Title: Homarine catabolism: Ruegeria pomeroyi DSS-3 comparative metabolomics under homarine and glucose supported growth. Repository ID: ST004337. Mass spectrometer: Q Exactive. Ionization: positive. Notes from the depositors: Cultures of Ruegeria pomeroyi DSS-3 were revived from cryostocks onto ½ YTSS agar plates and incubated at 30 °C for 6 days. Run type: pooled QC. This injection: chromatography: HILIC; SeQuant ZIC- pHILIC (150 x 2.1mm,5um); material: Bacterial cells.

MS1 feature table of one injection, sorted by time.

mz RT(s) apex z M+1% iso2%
124.0041 804 4.4e4 - - -
158.0151 804 1.7e4 - - -
94.5460 805 5.1e4 - - -
220.9198 805 2.7e4 - - -
99.0922 805 1.7e4 - - -
208.1698 805 1.6e4 - - -
267.9766 806 3.0e4 - - -
202.9222 806 2.5e4 - - -
221.0712 806 1.6e4 - - -
220.9903 807 2.1e4 - - -
355.3683 807 1.7e4 - - -
106.0530 808 2.3e4 - - -
95.0497 808 2.3e4 - - -
162.9292 809 4.7e4 - - -
303.9592 810 2.4e4 - - -
108.0578 810 1.7e4 - - -
149.0599 810 1.6e4 - - -
188.9417 811 2.4e4 - - -
236.9534 811 2.2e4 - - -
154.9480 811 1.9e4 - - -
222.9528 811 1.7e4 - - -
221.0235 812 8.6e4 - - -
195.9746 812 7.6e4 - - -
219.9895 812 7.5e4 - - -
144.9276 812 5.2e4 - - -
223.0210 812 2.7e4 - - -
346.9502 812 2.1e4 - - -
313.0004 813 7.6e4 - - -
155.9819 813 6.5e4 - - -
269.0107 813 4.3e4 - - -
237.9875 814 7.5e4 - - -
222.0244 814 2.6e4 - - -
437.9969 814 2.5e4 - - -
212.9861 814 2.4e4 - - -
186.9442 815 1.2e5 - - -
124.0760 815 1.6e4 - - -
94.5458 816 4.1e4 - - -
225.9843 816 1.8e4 - - -
239.9850 817 3.9e4 - - -
199.0061 817 3.8e4 - - -
240.0224 817 2.2e4 - - -
108.0572 817 1.7e4 - - -
432.0466 818 2.4e4 - - -
244.9347 818 2.4e4 - - -
284.9882 819 2.5e4 - - -
85.0767 820 5.8e4 - - -
103.0871 820 4.9e4 - - -
391.0322 820 2.8e4 - - -
95.0497 820 2.4e4 - - -
221.9870 820 2.2e4 - - -
157.0421 820 1.7e4 - - -
283.0191 821 2.0e4 - - -
131.1181 821 1.7e4 - - -
123.0074 822 4.0e4 - - -
289.9584 822 2.1e4 - - -
140.9975 822 1.7e4 - - -
223.9868 823 5.0e4 - - -
96.9578 823 3.7e4 - - -
314.0017 823 3.0e4 - - -
171.9596 823 2.1e4 - - -
153.9579 823 1.7e4 - - -
154.0864 823 1.7e4 - - -
278.0637 824 2.8e4 - - -
73.5326 824 2.2e4 - - -
127.0392 824 2.1e4 - - -
261.0373 824 1.8e4 - - -
314.9978 825 2.6e4 - - -
94.5473 826 3.6e4 - - -
277.1034 827 4.4e4 - - -
237.0012 827 4.2e4 - - -
253.9651 827 3.2e4 - - -
278.0285 828 1.9e4 - - -
243.0265 828 1.7e4 - - -
231.9831 829 3.8e4 - - -
121.9734 829 2.0e4 - - -
98.9847 829 1.8e4 - - -
261.9466 830 4.7e4 - - -
119.0837 830 1.7e4 - - -
239.9643 831 3.0e4 - - -
183.0286 832 8.5e4 - - -
156.1384 832 1.6e4 - - -
240.9983 833 3.3e4 - - -
108.0574 833 2.3e4 - - -
392.2877 833 2.2e4 - - -
94.5460 835 4.2e4 - - -
304.9370 835 2.2e4 - - -
318.1123 835 1.9e4 - - -
233.9805 835 1.6e4 - - -
137.1075 836 1.8e4 - - -
139.0504 836 1.8e4 - - -
239.0216 837 5.7e4 - - -
203.0068 837 1.9e4 - - -
222.0575 838 2.2e4 - - -
570.9995 838 1.7e4 - - -
62.9825 839 5.4e4 - - -
78.9564 839 2.6e4 - - -
340.0812 839 2.2e4 - - -
61.0423 839 2.0e4 - - -
182.0315 839 7.6e4 - - -
143.0486 841 8.9e4 - - -
217.0073 842 2.8e4 - - -
126.0664 842 2.8e4 - - -
298.9473 844 3.4e4 - - -
281.9357 844 2.9e4 - - -
222.9111 844 2.3e4 - - -
223.9451 845 7.3e4 - - -
282.9697 845 7.0e4 1 32 37
164.9207 845 3.8e4 - - -
165.0640 845 3.0e4 - - -
239.9229 845 2.2e4 - - -
241.9432 845 1.8e4 - - -
242.9773 845 1.8e4 - - -
473.9640 845 1.7e4 - - -
240.9571 846 3.4e4 - - -
299.9813 846 3.4e4 - - -
348.9675 846 3.2e4 - - -
303.9020 846 2.7e4 - - -
325.8840 846 1.9e4 - - -
281.9833 846 1.6e4 - - -
142.9387 847 9.1e4 - - -
284.0037 847 4.1e4 - - -
266.0058 847 3.2e4 - - -
338.9240 847 3.1e4 - - -
344.9284 847 2.3e4 - - -
344.9164 847 2.3e4 - - -
406.9166 847 1.8e4 - - -
444.8808 847 1.6e4 - - -
286.0010 847 1.6e4 - - -
635.1301 847 1.6e4 - - -
322.9467 848 8.8e4 1 21 29
138.0915 848 7.4e4 - - -
401.8696 848 3.9e4 - - -
262.8880 848 3.6e4 - - -
384.9343 848 3.5e4 - - -
281.9202 848 2.7e4 - - -
242.9899 848 2.2e4 - - -
442.8836 848 2.0e4 - - -
127.0617 848 1.7e4 - - -
297.8973 848 1.6e4 - - -
270.1484 849 4.7e4 - - -
158.9127 849 2.3e4 - - -
208.1698 849 1.8e4 - - -
417.8449 849 1.7e4 - - -
256.1657 849 1.7e4 - - -
396.9141 850 9.5e4 1 16 -
669.0797 850 8.2e4 1 26 -
91.0548 850 3.2e4 - - -
307.0833 850 3.1e4 - - -
475.8371 850 2.9e4 - - -
98.9847 850 2.2e4 - - -
210.0585 850 2.0e4 - - -
674.0734 850 1.9e4 - - -
590.8306 850 1.9e4 - - -
108.0569 850 1.6e4 - - -
75.1005 851 6.0e4 - - -
183.9653 851 3.0e4 - - -
95.0497 851 2.9e4 - - -
412.8902 851 2.3e4 - - -
477.9059 851 2.2e4 - - -
516.8509 851 2.1e4 - - -
199.1695 851 2.0e4 - - -
422.8975 851 1.9e4 - - -
128.0709 851 1.8e4 - - -
297.1921 851 1.7e4 - - -
136.9710 851 1.6e4 - - -
250.9880 852 5.6e4 - - -
191.1028 852 4.0e4 - - -
585.8760 852 3.8e4 - - -
136.0759 852 2.8e4 - - -
543.9036 852 2.0e4 - - -
149.0599 852 1.7e4 - - -
471.8820 852 1.7e4 - - -
214.1804 852 1.6e4 - - -
277.1033 853 7.5e4 - - -
711.1272 853 4.7e4 - - -
671.0753 853 4.0e4 - - -
420.9013 853 3.1e4 - - -
257.9326 853 2.9e4 - - -
398.9107 853 2.2e4 - - -
212.0742 853 1.9e4 - - -
164.1072 853 1.7e4 - - -
183.1018 853 1.6e4 - - -
511.8953 853 1.6e4 - - -
486.8575 855 2.6e4 - - -
336.3262 855 2.0e4 - - -
195.0253 855 1.9e4 - - -
139.0756 855 1.7e4 - - -
597.9594 855 4.4e4 - - -
700.8688 855 4.3e4 - - -
716.8442 855 1.8e4 - - -
587.8726 855 1.8e4 - - -
601.8515 855 1.7e4 - - -
94.5460 857 4.8e4 - - -
697.9114 857 4.3e4 - - -
702.8652 857 1.9e4 - - -
234.1854 857 1.8e4 - - -
696.9142 858 2.6e4 - - -
824.9880 858 3.2e4 - - -
261.0049 858 2.9e4 - - -
150.1027 858 1.8e4 - - -
256.2636 859 3.1e4 - - -
492.3237 859 3.0e4 - - -
766.4925 860 2.9e4 - - -
171.1381 860 2.1e4 - - -
296.9720 860 2.0e4 - - -
355.3684 860 1.9e4 - - -
148.1119 860 1.7e4 - - -
218.2116 860 1.6e4 - - -
232.9911 861 5.2e4 - - -
318.9922 861 4.9e4 - - -
482.9657 861 4.3e4 - - -
596.8976 861 3.5e4 - - -
368.9429 861 3.0e4 - - -
161.9709 861 2.5e4 - - -
651.4996 861 2.2e4 - - -
263.0359 861 1.9e4 - - -
699.9075 861 1.8e4 - - -
252.9773 862 1.3e5 - - -
467.9226 862 1.2e5 1 15 11
822.9922 862 1.0e5 1 43 -
350.9321 862 8.7e4 1 18 33
294.9752 862 8.6e4 - - -
179.0099 862 6.8e4 - - -
575.9775 862 6.0e4 - - -
365.0110 862 5.9e4 - - -
481.9038 862 5.5e4 - - -
135.0322 862 4.8e4 - - -
367.9712 862 4.7e4 - - -
460.9833 862 4.4e4 - - -
250.0260 862 3.7e4 - - -
134.0251 862 3.3e4 - - -
261.9972 862 2.5e4 - - -
650.5001 862 2.5e4 - - -
130.9667 862 2.4e4 - - -
293.9912 862 2.4e4 - - -
211.1694 862 2.3e4 - - -
825.4675 862 2.1e4 - - -
364.0144 862 2.0e4 - - -
227.2583 862 1.8e4 - - -
167.1068 862 1.7e4 - - -
580.9201 863 1.1e5 1 29 45
407.9361 863 4.3e4 - - -
880.4889 863 3.8e4 - - -
765.4946 863 3.8e4 - - -
881.4874 863 3.7e4 - - -
249.0202 863 3.3e4 - - -
153.9572 863 2.9e4 - - -
711.8907 863 2.7e4 - - -
310.9528 863 2.2e4 - - -
111.0809 863 1.8e4 - - -
243.2069 863 1.6e4 - - -
333.9688 864 1.1e5 - - -
695.9144 864 1.1e5 - - -
366.9097 864 7.3e4 - - -
114.5587 864 6.9e4 - - -
278.9615 864 5.8e4 - - -
94.5462 864 5.4e4 - - -
236.9855 864 4.4e4 - - -
336.0018 864 3.8e4 - - -
134.0274 864 3.7e4 - - -
235.9507 864 3.6e4 - - -
252.1444 864 3.6e4 - - -
264.0316 864 3.2e4 - - -
712.9523 864 3.1e4 - - -
239.0184 864 2.3e4 - - -
268.9513 864 1.8e4 - - -
319.9879 865 7.1e4 - - -
466.9271 865 5.3e4 - - -
278.0120 865 3.7e4 - - -
882.9657 865 2.6e4 1 54 -
874.4474 865 1.7e4 - - -
112.0622 866 1.1e5 - - -
70.0659 866 8.7e4 - - -
96.0562 866 4.9e4 - - -
212.0742 866 3.9e4 - - -
111.0669 866 3.3e4 - - -
86.0971 866 3.2e4 - - -
120.0560 866 2.8e4 - - -
97.0514 866 2.5e4 - - -
61.0679 866 1.9e4 - - -
70.0407 866 1.7e4 - - -
166.0502 866 1.6e4 - - -
256.2272 867 1.7e4 - - -
230.2480 867 1.6e4 - - -
810.9081 868 5.8e4 1 29 52
248.0767 869 2.6e4 - - -
827.9461 869 2.1e4 - - -
700.8695 870 4.2e4 - - -
815.8627 870 3.4e4 - - -
716.8440 870 1.7e4 - - -
126.1029 870 1.6e4 - - -
470.8818 871 1.0e5 1 20 31
141.0006 871 5.8e4 - - -
585.8760 871 3.3e4 - - -
601.8522 871 2.1e4 - - -
817.8562 871 1.8e4 - - -
147.0766 871 1.8e4 - - -
543.9033 871 1.7e4 - - -
179.1625 871 1.7e4 - - -
396.9140 872 9.0e4 1 21 29
94.5462 872 4.3e4 - - -
494.8689 872 3.6e4 - - -
475.8372 872 3.1e4 - - -
412.8904 872 2.3e4 - - -
486.8573 872 2.2e4 - - -
198.1854 872 2.2e4 - - -
551.8730 872 1.6e4 - - -
262.8879 873 5.0e4 - - -
384.9343 873 4.8e4 - - -
420.9012 873 4.6e4 - - -
401.8694 873 4.0e4 - - -
257.9325 873 3.7e4 - - -
417.8455 873 2.0e4 - - -
143.1545 873 1.6e4 - - -
322.9467 874 8.8e4 - - -
270.1484 874 4.5e4 - - -
338.9240 874 3.4e4 - - -
442.8833 874 3.4e4 - - -
344.9286 874 2.4e4 - - -
281.9202 874 2.3e4 - - -
324.9435 874 1.9e4 - - -
461.9280 874 1.8e4 - - -
155.1067 874 1.6e4 - - -
142.9387 875 9.8e4 - - -
183.9653 875 3.9e4 - - -
242.9898 875 2.7e4 - - -
406.9166 875 2.5e4 - - -
344.9164 875 2.0e4 - - -
297.8974 875 1.8e4 - - -
386.9314 875 1.7e4 - - -
286.0011 875 1.7e4 - - -
278.8621 875 1.7e4 - - -
401.9200 875 1.7e4 - - -
350.9645 875 1.7e4 - - -
303.9021 876 3.2e4 - - -
192.1749 876 2.1e4 - - -
258.9549 876 1.8e4 - - -
327.9936 876 1.8e4 - - -
384.9085 876 1.7e4 - - -
323.9475 877 1.6e4 - - -
284.0038 878 4.9e4 - - -
105.0744 878 2.6e4 - - -
239.9230 878 2.0e4 - - -
224.0999 879 1.7e4 - - -
144.1384 879 1.7e4 - - -
473.9641 879 1.6e4 - - -
299.9814 880 4.7e4 - - -
281.9358 880 4.5e4 - - -
284.9670 880 3.2e4 - - -
164.9207 881 5.1e4 - - -
285.0047 881 1.8e4 - - -
266.0058 882 4.2e4 - - -
240.9568 882 4.0e4 - - -
283.9708 882 2.9e4 - - -
158.9127 882 1.9e4 - - -
242.9773 882 1.6e4 - - -
223.9452 883 8.4e4 - - -
282.9698 883 8.1e4 - - -
348.9674 883 4.1e4 1 37 -
420.3320 883 1.9e4 - - -
222.9112 884 3.4e4 - - -
297.0568 884 2.5e4 - - -
180.8946 884 1.8e4 - - -
95.0497 885 3.1e4 - - -
63.0642 885 2.1e4 - - -
72.0452 885 1.7e4 - - -
357.9182 887 1.6e4 - - -
98.9952 887 1.6e4 - - -
101.0351 888 1.9e4 - - -
473.9641 888 1.7e4 - - -
225.9424 889 1.7e4 - - -
164.1263 890 3.9e4 - - -
257.9208 890 1.9e4 - - -
298.9474 891 5.0e4 - - -
241.9431 892 2.2e4 - - -
178.0581 894 1.8e4 - - -
149.1123 897 2.1e4 - - -
158.0151 897 1.6e4 - - -
283.9330 898 1.6e4 - - -
340.9599 899 1.6e4 - - -
154.9480 899 1.6e4 - - -
227.2554 901 1.6e4 - - -
136.9710 902 1.6e4 - - -
299.9428 903 1.6e4 - - -
303.9594 905 2.2e4 - - -
275.0911 905 2.0e4 - - -
105.0428 906 6.4e4 - - -
138.0276 906 3.3e4 - - -
99.0922 906 1.6e4 - - -
112.0622 907 8.2e4 - - -
96.0562 907 4.1e4 - - -
86.0971 907 2.8e4 - - -
97.0514 907 1.9e4 - - -
212.0741 909 3.3e4 - - -
165.0640 909 3.2e4 - - -
236.0732 909 1.6e4 - - -
80.0502 910 9.4e4 - - -
94.5459 910 4.7e4 - - -
152.0820 910 2.0e4 - - -
164.0337 910 2.0e4 - - -
